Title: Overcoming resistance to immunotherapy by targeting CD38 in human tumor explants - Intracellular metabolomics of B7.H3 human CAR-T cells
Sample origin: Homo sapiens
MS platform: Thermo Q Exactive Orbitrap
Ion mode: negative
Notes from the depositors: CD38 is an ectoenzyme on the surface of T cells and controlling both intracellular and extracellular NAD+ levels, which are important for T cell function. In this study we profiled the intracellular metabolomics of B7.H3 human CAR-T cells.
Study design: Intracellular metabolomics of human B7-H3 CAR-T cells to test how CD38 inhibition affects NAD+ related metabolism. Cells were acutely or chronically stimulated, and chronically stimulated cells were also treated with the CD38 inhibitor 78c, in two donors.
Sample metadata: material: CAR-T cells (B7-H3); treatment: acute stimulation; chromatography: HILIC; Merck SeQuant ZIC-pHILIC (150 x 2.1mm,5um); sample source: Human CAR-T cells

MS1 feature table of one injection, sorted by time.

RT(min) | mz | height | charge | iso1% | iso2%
18.14 | 688.766 | 2.2e5 | - | - | -
18.14 | 794.730 | 2.1e5 | - | - | -
18.14 | 674.269 | 2.1e5 | 2 | 79 | -
18.14 | 870.698 | 2.0e5 | - | - | -
18.14 | 668.763 | 1.7e5 | - | - | -
18.16 | 138.941 | 1.4e6 | - | - | -
18.16 | 673.767 | 7.7e5 | 1 | 22 | -
18.16 | 640.780 | 7.4e5 | 1 | 18 | -
18.16 | 726.749 | 6.6e5 | - | - | -
18.16 | 779.732 | 4.7e5 | - | - | -
18.16 | 799.728 | 4.6e5 | 1 | 25 | -
18.16 | 567.801 | 4.0e5 | - | - | -
18.16 | 938.677 | 3.1e5 | - | - | -
18.16 | 808.061 | 3.1e5 | - | - | -
18.16 | 832.713 | 2.8e5 | - | - | -
18.16 | 587.797 | 2.7e5 | - | - | -
18.16 | 80.965 | 2.3e5 | - | - | -
18.16 | 134.985 | 1.7e5 | - | - | -
18.18 | 522.805 | 1.2e6 | - | - | -
18.18 | 375.868 | 1.0e6 | 1 | 12 | -
18.18 | 628.771 | 9.7e5 | - | - | -
18.18 | 840.702 | 7.5e5 | 1 | 19 | -
18.18 | 734.736 | 7.1e5 | - | - | -
18.18 | 620.784 | 7.0e5 | 1 | 18 | -
18.18 | 693.763 | 7.0e5 | 1 | 23 | -
18.18 | 562.798 | 6.9e5 | - | - | -
18.18 | 246.903 | 5.8e5 | - | - | -
18.18 | 95.980 | 5.8e5 | - | - | -
18.18 | 746.745 | 5.5e5 | 1 | 20 | -
18.18 | 946.667 | 4.3e5 | - | - | -
18.18 | 787.719 | 3.0e5 | - | - | -
18.18 | 754.734 | 2.8e5 | 1 | 32 | -
18.18 | 328.888 | 2.7e5 | - | - | -
18.18 | 418.839 | 2.6e5 | - | - | -
18.18 | 461.836 | 2.3e5 | - | - | -
18.18 | 800.054 | 1.8e5 | - | - | -
18.18 | 893.681 | 1.8e5 | 1 | 71 | -
18.18 | 500.823 | 1.7e5 | - | - | -
18.18 | 458.832 | 1.6e5 | - | - | -
18.20 | 681.754 | 5.5e5 | - | - | -
18.20 | 701.750 | 5.3e5 | 1 | 18 | -
18.20 | 648.767 | 4.0e5 | 1 | 30 | -
18.20 | 288.895 | 3.3e5 | - | - | -
18.20 | 962.641 | 2.5e5 | - | - | -
18.20 | 762.719 | 2.3e5 | - | - | -
18.20 | 595.784 | 2.2e5 | - | - | -
18.20 | 409.356 | 1.8e5 | - | - | -
18.20 | 795.706 | 1.7e5 | - | - | -
18.20 | 575.788 | 1.6e5 | - | - | -
18.24 | 363.859 | 4.3e5 | - | - | -
18.24 | 750.712 | 3.4e5 | 1 | 18 | -
18.24 | 856.677 | 3.0e5 | - | - | -
18.24 | 689.741 | 2.8e5 | - | - | -
18.24 | 636.758 | 2.6e5 | - | - | -
18.24 | 656.753 | 2.4e5 | - | - | -
18.24 | 603.771 | 2.2e5 | - | - | -
18.24 | 417.843 | 2.0e5 | - | - | -
18.24 | 709.737 | 2.0e5 | - | - | -
18.24 | 583.775 | 1.9e5 | - | - | -
18.24 | 469.823 | 1.8e5 | - | - | -
18.26 | 284.898 | 5.7e5 | - | - | -
18.26 | 538.779 | 5.5e5 | - | - | -
18.26 | 644.745 | 5.2e5 | - | - | -
18.26 | 424.828 | 4.3e5 | 1 | 25 | -
18.26 | 578.772 | 3.5e5 | - | - | -
18.26 | 383.856 | 3.4e5 | 1 | 18 | -
18.26 | 697.728 | 2.2e5 | - | - | -
18.26 | 477.810 | 2.1e5 | - | - | -
18.26 | 717.723 | 2.0e5 | - | - | -
18.26 | 184.929 | 1.9e5 | - | - | -
18.26 | 591.762 | 1.9e5 | - | - | -
18.28 | 200.941 | 1.3e6 | 1 | 3 | 9
18.28 | 472.808 | 7.9e5 | - | - | -
18.28 | 156.952 | 7.9e5 | - | - | -
18.28 | 554.754 | 4.3e5 | - | - | -
18.28 | 660.719 | 4.0e5 | - | - | -
18.28 | 222.923 | 2.9e5 | - | - | -
18.28 | 371.846 | 2.4e5 | - | - | -
18.28 | 594.746 | 2.4e5 | - | - | -
18.28 | 766.685 | 2.3e5 | - | - | -
18.28 | 872.650 | 2.2e5 | - | - | -
18.28 | 140.939 | 2.0e5 | - | - | -
18.28 | 888.623 | 2.0e5 | - | - | -
18.28 | 652.732 | 1.9e5 | 1 | 45 | -
18.28 | 619.746 | 1.9e5 | - | - | -
18.28 | 599.749 | 1.8e5 | - | - | -
18.28 | 705.715 | 1.8e5 | 1 | 44 | -
18.28 | 672.728 | 1.7e5 | - | - | -
18.30 | 488.781 | 5.1e5 | - | - | -
18.30 | 440.802 | 2.2e5 | 1 | 39 | -
18.30 | 676.694 | 1.9e5 | 1 | 53 | -
18.35 | 448.789 | 9.9e5 | 1 | 9 | 20
18.35 | 141.973 | 2.3e5 | - | - | -
18.35 | 304.869 | 1.8e5 | - | - | -
18.37 | 342.825 | 1.3e6 | 1 | 4 | 21
18.37 | 382.818 | 9.6e5 | 1 | 4 | 25
18.37 | 72.969 | 9.3e5 | - | - | -
18.37 | 198.905 | 8.0e5 | - | - | -
18.37 | 194.908 | 5.6e5 | - | - | -
18.37 | 154.915 | 3.6e5 | - | - | -
18.37 | 504.755 | 3.3e5 | - | - | -
18.37 | 278.851 | 2.7e5 | - | - | -
18.37 | 320.843 | 2.2e5 | - | - | -
18.37 | 97.984 | 1.9e5 | - | - | -
18.37 | 692.668 | 1.8e5 | 1 | 36 | 26
18.39 | 236.861 | 1.3e6 | - | - | -
18.39 | 276.853 | 1.2e6 | - | - | -
18.39 | 94.993 | 6.4e5 | - | - | -
18.39 | 464.763 | 6.4e5 | 1 | 8 | 30
18.39 | 398.792 | 5.6e5 | - | - | -
18.39 | 570.728 | 3.3e5 | - | - | -
18.39 | 238.859 | 2.8e5 | - | - | -
18.39 | 586.702 | 2.4e5 | - | - | -
18.39 | 216.915 | 2.0e5 | - | - | -
18.39 | 520.729 | 1.9e5 | - | - | -
18.39 | 292.827 | 1.9e5 | - | - | -
18.41 | 358.799 | 5.1e5 | - | - | -
18.41 | 480.737 | 3.2e5 | - | - | -
18.41 | 414.765 | 1.8e5 | - | - | -
18.41 | 400.790 | 1.8e5 | - | - | -
18.49 | 94.993 | 7.0e5 | - | - | -
18.53 | 156.908 | 3.7e5 | - | - | -
18.66 | 268.924 | 1.3e6 | - | - | -
18.66 | 416.841 | 9.9e5 | 1 | 5 | 4
18.66 | 294.903 | 8.2e5 | - | - | -
18.66 | 440.860 | 6.9e5 | - | - | -
18.66 | 456.834 | 4.7e5 | - | - | -
18.66 | 408.854 | 3.6e5 | - | - | -
18.66 | 522.805 | 3.1e5 | - | - | -
18.66 | 355.872 | 2.8e5 | - | - | -
18.66 | 375.869 | 2.3e5 | - | - | -
18.66 | 202.952 | 2.1e5 | - | - | -
18.66 | 562.799 | 1.7e5 | - | - | -
18.82 | 312.914 | 2.4e5 | - | - | -
18.82 | 347.885 | 2.1e5 | - | - | -
18.82 | 367.882 | 1.6e5 | - | - | -
18.82 | 96.988 | 1.6e5 | - | - | -
18.98 | 94.993 | 7.5e5 | - | - | -
19.02 | 96.977 | 6.0e5 | - | - | -
19.02 | 138.987 | 2.2e5 | - | - | -
19.16 | 116.928 | 3.5e5 | - | - | -
19.30 | 94.993 | 8.1e5 | - | - | -
19.34 | 96.970 | 3.8e5 | - | - | -
19.45 | 96.977 | 5.3e5 | - | - | -
19.51 | 83.025 | 4.0e5 | - | - | -
19.51 | 98.024 | 2.3e5 | - | - | -
19.51 | 99.020 | 2.3e5 | - | - | -
19.51 | 90.971 | 2.2e5 | - | - | -
19.51 | 100.004 | 1.8e5 | - | - | -
19.51 | 113.035 | 1.7e5 | - | - | -
19.51 | 86.025 | 1.7e5 | - | - | -
19.51 | 96.009 | 1.6e5 | - | - | -
19.67 | 83.025 | 6.0e5 | - | - | -
19.67 | 100.004 | 2.7e5 | - | - | -
19.67 | 111.020 | 2.6e5 | - | - | -
19.67 | 96.009 | 2.4e5 | - | - | -
19.67 | 86.025 | 2.1e5 | - | - | -
19.67 | 113.035 | 2.1e5 | - | - | -
19.67 | 114.019 | 1.8e5 | - | - | -
19.67 | 74.025 | 1.8e5 | - | - | -
19.67 | 125.035 | 1.7e5 | - | - | -
19.71 | 94.993 | 9.2e5 | - | - | -
19.77 | 83.025 | 2.0e5 | - | - | -
19.85 | 94.993 | 9.7e5 | - | - | -
19.85 | 96.977 | 4.2e5 | - | - | -
19.91 | 83.025 | 2.7e5 | - | - | -
